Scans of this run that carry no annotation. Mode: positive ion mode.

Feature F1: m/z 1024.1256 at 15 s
[103.1232,100.0];
[104.1261,16.2];
[177.0582,13.8];
[200.0376,16.1];
[226.9523,22.1];
[313.0396,10.0];
[329.0117,12.6];
[423.2506,11.7];
[546.8121,9.5];
[552.0002,9.0]

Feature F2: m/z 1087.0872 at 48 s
[120.0806,6.5];
[147.0792,11.7];
[166.0847,27.2];
[210.0551,5.8];
[398.1069,4.6];
[736.4720,4.8];
[919.4750,4.6];
[922.0083,100.0];
[923.0145,21.7];
[968.1883,4.6]

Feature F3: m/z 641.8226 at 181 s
[217.1188,27.5];
[269.1050,21.2];
[314.1712,100.0];
[315.1722,19.2];
[326.2106,16.6];
[363.1716,12.8];
[380.1669,17.7];
[397.1628,30.9];
[456.2463,16.6];
[641.8254,22.5]

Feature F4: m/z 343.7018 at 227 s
[86.0946,87.0];
[110.0709,68.8];
[112.0856,84.6];
[114.0544,62.0];
[120.0824,96.1];
[129.1024,66.4];
[169.1097,93.3];
[197.1035,72.1];
[214.1277,93.3];
[229.1587,100.0]

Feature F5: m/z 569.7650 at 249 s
[169.1318,20.4];
[197.1281,62.2];
[230.1143,20.7];
[376.2187,29.1];
[473.2756,100.0];
[474.2794,18.3];
[525.2593,23.7];
[525.7612,26.3];
[561.7521,15.6];
[569.7626,40.2]

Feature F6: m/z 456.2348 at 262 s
[136.0744,100.0];
[155.0808,26.9];
[169.1365,27.1];
[229.1582,32.2];
[235.1454,89.4];
[239.0840,17.5];
[263.1390,22.1];
[325.6678,25.0];
[383.2318,22.1];
[405.2109,20.9]

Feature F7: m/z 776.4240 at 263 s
[245.1131,100.0];
[246.1163,10.9];
[583.3231,27.9];
[584.3393,11.7];
[626.3445,18.0];
[707.4079,11.8];
[708.4150,13.1];
[725.4188,52.3];
[726.4201,20.0];
[727.4167,11.5]

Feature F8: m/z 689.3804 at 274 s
[173.1289,19.0];
[226.1148,10.5];
[230.1147,9.4];
[263.1372,29.2];
[296.1936,13.0];
[360.1905,100.0];
[361.1955,17.2];
[453.2474,15.5];
[635.3624,12.0];
[653.3645,19.0]

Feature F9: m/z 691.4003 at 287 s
[227.1020,64.3];
[245.1124,21.1];
[314.1891,21.8];
[344.1830,100.0];
[345.1874,33.8];
[410.7521,22.3];
[425.2510,20.6];
[455.2570,27.3];
[583.3185,41.5];
[584.3199,19.4]

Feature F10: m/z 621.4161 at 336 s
[158.9067,13.5];
[164.1108,13.5];
[193.0207,14.7];
[267.1486,15.2];
[390.9412,15.2];
[422.1310,14.3];
[473.9105,14.1];
[490.8854,13.9];
[524.7336,15.2];
[621.4185,100.0]

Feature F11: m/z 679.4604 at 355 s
[149.0118,9.8];
[185.0213,10.4];
[234.1821,9.4];
[326.8690,9.1];
[356.9819,10.1];
[438.9341,8.9];
[441.0816,9.1];
[459.2338,9.4];
[475.9592,8.9];
[679.4608,100.0]

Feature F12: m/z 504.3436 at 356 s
[190.1260,25.4];
[260.2307,15.3];
[298.1750,17.6];
[302.2471,100.0];
[303.2519,83.7];
[359.2685,55.4];
[391.2576,99.0];
[392.2651,21.9];
[393.2659,20.0];
[504.3422,66.6]

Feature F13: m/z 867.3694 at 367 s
[272.7137,4.0];
[296.1127,4.2];
[437.1892,12.5];
[453.1671,100.0];
[453.2615,3.4];
[454.1699,23.7];
[455.1682,19.4];
[456.1698,3.8];
[514.9932,3.3];
[516.4739,3.3]

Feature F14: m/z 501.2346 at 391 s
[242.0811,14.8];
[317.1420,42.0];
[318.1600,19.6];
[335.1514,100.0];
[335.1911,32.9];
[336.1544,27.7];
[341.2345,12.3];
[353.1588,62.7];
[357.0309,13.6];
[409.1885,46.2]

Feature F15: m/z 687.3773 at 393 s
[225.9838,10.9];
[283.8958,10.9];
[323.1587,23.4];
[335.1544,16.8];
[336.1651,10.7];
[353.1649,13.4];
[409.1903,100.0];
[409.2389,11.1];
[410.1907,30.3];
[540.2657,10.4]

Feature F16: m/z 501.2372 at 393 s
[184.1356,12.9];
[242.0811,10.8];
[261.0782,11.3];
[297.9080,11.9];
[317.1405,35.8];
[318.1437,11.9];
[335.1507,100.0];
[353.1623,35.8];
[409.1907,43.8];
[410.2053,12.3]

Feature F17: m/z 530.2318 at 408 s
[112.9913,10.0];
[135.1125,13.0];
[150.1254,13.9];
[164.9293,14.1];
[258.2209,9.3];
[270.1657,11.4];
[342.9885,11.4];
[388.1515,9.8];
[527.1635,12.3];
[530.2307,100.0]

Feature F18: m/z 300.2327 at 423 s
[132.9995,14.4];
[159.0691,21.3];
[159.0983,16.1];
[170.9962,17.1];
[172.0739,22.3];
[172.1240,14.6];
[184.0742,21.1];
[185.0836,21.7];
[185.1025,14.4];
[300.2346,100.0]

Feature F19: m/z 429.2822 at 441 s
[139.0879,22.2];
[158.9090,18.0];
[165.0644,20.7];
[216.1243,16.9];
[269.2506,16.3];
[299.2336,17.8];
[301.8976,16.9];
[413.2737,17.5];
[427.2884,18.9];
[429.2823,100.0]

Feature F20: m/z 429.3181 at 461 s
[115.0374,10.1];
[135.0478,12.0];
[176.0633,9.7];
[280.2965,10.7];
[310.2829,10.7];
[318.2649,10.7];
[318.9852,10.3];
[357.2826,15.7];
[369.3544,12.4];
[429.3185,100.0]

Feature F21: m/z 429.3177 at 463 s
[225.1239,11.5];
[227.0758,14.0];
[259.0744,12.9];
[289.1686,12.7];
[294.8995,12.3];
[295.0532,11.9];
[307.1952,14.8];
[309.2787,11.7];
[340.8747,12.9];
[429.3190,100.0]

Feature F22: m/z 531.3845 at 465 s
[160.8218,13.7];
[235.1749,12.4];
[239.1055,17.7];
[274.1336,12.2];
[291.2275,14.2];
[338.8663,15.2];
[408.2136,13.7];
[430.8297,15.2];
[529.0453,12.9];
[531.3872,100.0]

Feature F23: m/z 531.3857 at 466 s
[89.0603,12.5];
[175.0359,13.9];
[181.1586,14.1];
[244.1296,13.9];
[296.3245,12.2];
[297.0162,12.2];
[365.1862,15.7];
[455.6578,12.2];
[521.9802,15.5];
[531.3854,100.0]

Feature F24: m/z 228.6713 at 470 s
[154.1142,60.5];
[171.1027,64.9];
[177.1568,59.7];
[185.1150,100.0];
[186.9623,65.8];
[191.0755,61.4];
[193.1282,56.2];
[203.1563,63.1];
[207.1425,97.4];
[222.1148,65.8]

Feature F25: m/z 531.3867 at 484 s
[121.0609,11.3];
[148.0646,11.3];
[188.9631,14.8];
[257.1073,12.7];
[350.0081,13.1];
[360.9672,11.9];
[361.2165,12.3];
[411.2560,10.9];
[491.6742,11.1];
[531.3882,100.0]

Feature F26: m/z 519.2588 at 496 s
[96.0434,14.7];
[195.1142,14.2];
[223.1328,13.7];
[250.9479,16.8];
[296.1434,14.9];
[332.1773,12.8];
[431.2878,13.0];
[504.7497,17.1];
[517.3007,14.5];
[519.2602,100.0]

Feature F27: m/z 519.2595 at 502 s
[126.9733,3.7];
[251.0440,7.2];
[307.1102,15.0];
[308.1177,3.4];
[363.1676,7.0];
[364.1732,5.4];
[462.2801,3.4];
[517.2957,3.4];
[517.3771,5.7];
[519.2603,100.0]

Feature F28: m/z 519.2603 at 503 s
[200.9580,3.6];
[251.0480,4.2];
[252.0599,6.8];
[287.2719,3.7];
[307.1070,4.7];
[363.1706,12.7];
[364.1739,6.5];
[375.2959,3.7];
[517.3086,3.6];
[519.2602,100.0]

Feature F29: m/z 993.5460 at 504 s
[165.0594,7.6];
[384.3304,8.6];
[519.2610,100.0];
[520.2639,22.4];
[520.3662,9.5];
[522.2680,8.1];
[539.5864,9.2];
[690.9854,8.1];
[724.9084,8.9];
[797.4201,10.1]

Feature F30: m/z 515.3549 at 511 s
[157.0801,21.3];
[251.0520,21.9];
[251.1370,20.7];
[286.2453,19.1];
[308.1158,36.1];
[363.1733,23.8];
[384.3462,22.9];
[419.2304,37.6];
[513.2894,19.8];
[515.3554,100.0]

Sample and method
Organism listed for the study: Homo sapiens
MS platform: maXis
Preparation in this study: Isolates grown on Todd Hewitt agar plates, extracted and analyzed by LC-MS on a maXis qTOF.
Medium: Todd Hewitt agar
Material: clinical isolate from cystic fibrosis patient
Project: CF Strains Todd Hewitt Agar
MassIVE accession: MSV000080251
